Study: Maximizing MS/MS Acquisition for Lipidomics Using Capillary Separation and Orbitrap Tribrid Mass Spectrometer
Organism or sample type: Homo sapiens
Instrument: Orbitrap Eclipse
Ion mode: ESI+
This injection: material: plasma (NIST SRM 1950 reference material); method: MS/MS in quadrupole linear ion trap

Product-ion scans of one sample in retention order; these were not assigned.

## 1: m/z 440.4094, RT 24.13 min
| m/z | rel. int. |
|---|---|
| 56.926 | 8 |
| 70.925 | 10 |
| 85.066 | 7 |
| 89.039 | 11 |
| 109.108 | 7 |
| 202.218 | 7 |
| 234.021 | 11 |
| 283.261 | 26 |
| 328.382 | 8 |
| 339.985 | 8 |
| 340.399 | 100 |
| 354.810 | 7 |
| 384.258 | 13 |
| 405.296 | 6 |

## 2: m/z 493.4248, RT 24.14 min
| m/z | rel. int. |
|---|---|
| 57.004 | 22 |
| 68.988 | 18 |
| 81.047 | 34 |
| 83.010 | 37 |
| 85.046 | 31 |
| 95.077 | 50 |
| 97.127 | 33 |
| 102.115 | 30 |
| 121.101 | 34 |
| 123.033 | 26 |
| 433.445 | 38 |
| 437.328 | 100 |
| 447.351 | 19 |
| 475.404 | 49 |

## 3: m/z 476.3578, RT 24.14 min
| m/z | rel. int. |
|---|---|
| 72.991 | 16 |
| 149.011 | 56 |
| 167.004 | 50 |
| 221.077 | 78 |
| 225.026 | 88 |
| 227.054 | 14 |
| 239.040 | 100 |
| 281.042 | 17 |
| 295.075 | 75 |
| 299.034 | 81 |
| 313.120 | 17 |
| 355.126 | 12 |
| 369.139 | 82 |
| 381.390 | 27 |

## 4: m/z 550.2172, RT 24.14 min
| m/z | rel. int. |
|---|---|
| 221.130 | 27 |
| 221.996 | 22 |
| 223.193 | 16 |
| 227.155 | 22 |
| 239.140 | 35 |
| 240.065 | 46 |
| 240.930 | 26 |
| 296.114 | 26 |
| 297.138 | 16 |
| 356.853 | 34 |
| 384.847 | 100 |
| 426.845 | 76 |
| 468.826 | 52 |
| 510.899 | 19 |

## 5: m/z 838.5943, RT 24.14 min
| m/z | rel. int. |
|---|---|
| 86.063 | 13 |
| 95.126 | 6 |
| 146.928 | 17 |
| 184.000 | 100 |
| 185.004 | 7 |
| 185.990 | 14 |
| 311.265 | 4 |
| 500.520 | 4 |
| 561.375 | 5 |
| 579.401 | 4 |
| 655.483 | 15 |
| 655.927 | 6 |
| 779.528 | 26 |
| 779.869 | 7 |

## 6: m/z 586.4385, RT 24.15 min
| m/z | rel. int. |
|---|---|
| 362.198 | 1 |
| 418.317 | 12 |
| 474.360 | 100 |
| 530.425 | 67 |

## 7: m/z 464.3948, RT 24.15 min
| m/z | rel. int. |
|---|---|
| 72.983 | 20 |
| 74.062 | 9 |
| 91.048 | 11 |
| 148.933 | 15 |
| 168.978 | 9 |
| 181.061 | 9 |
| 198.868 | 31 |
| 343.058 | 19 |
| 358.954 | 23 |
| 359.914 | 16 |
| 360.371 | 9 |
| 361.021 | 100 |
| 431.023 | 47 |
| 435.306 | 23 |

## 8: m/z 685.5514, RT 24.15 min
| m/z | rel. int. |
|---|---|
| 72.995 | 3 |
| 81.022 | 3 |
| 154.900 | 4 |
| 162.916 | 4 |
| 184.053 | 11 |
| 225.224 | 3 |
| 356.064 | 6 |
| 359.168 | 4 |
| 429.143 | 5 |
| 537.430 | 3 |
| 570.144 | 3 |
| 570.631 | 100 |
| 571.349 | 4 |
| 586.392 | 3 |

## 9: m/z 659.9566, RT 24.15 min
| m/z | rel. int. |
|---|---|
| 353.867 | 17 |
| 381.901 | 28 |
| 396.724 | 17 |
| 409.417 | 18 |
| 409.832 | 34 |
| 451.779 | 65 |
| 466.917 | 31 |
| 480.885 | 43 |
| 493.975 | 59 |
| 508.546 | 24 |
| 508.856 | 31 |
| 509.262 | 33 |
| 535.853 | 55 |
| 617.924 | 100 |

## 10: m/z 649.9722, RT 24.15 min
| m/z | rel. int. |
|---|---|
| 80.928 | 10 |
| 383.759 | 21 |
| 425.773 | 17 |
| 426.132 | 16 |
| 467.769 | 9 |
| 482.852 | 7 |
| 509.908 | 54 |
| 513.781 | 10 |
| 524.828 | 28 |
| 525.268 | 8 |
| 540.693 | 8 |
| 552.049 | 100 |
| 583.956 | 28 |
| 647.610 | 7 |

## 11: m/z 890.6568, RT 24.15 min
| m/z | rel. int. |
|---|---|
| 86.082 | 6 |
| 183.990 | 11 |
| 252.249 | 5 |
| 264.221 | 100 |
| 282.351 | 12 |
| 530.613 | 7 |
| 532.679 | 6 |
| 548.568 | 17 |
| 548.987 | 8 |
| 728.832 | 5 |
| 746.345 | 10 |
| 805.611 | 9 |
| 830.778 | 6 |
| 890.652 | 8 |

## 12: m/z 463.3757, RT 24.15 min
| m/z | rel. int. |
|---|---|
| 73.051 | 13 |
| 94.992 | 4 |
| 149.063 | 9 |
| 150.133 | 5 |
| 166.988 | 12 |
| 225.019 | 6 |
| 341.058 | 9 |
| 341.948 | 14 |
| 359.020 | 24 |
| 359.967 | 100 |
| 375.972 | 6 |
| 407.239 | 6 |
| 430.013 | 41 |
| 445.302 | 9 |
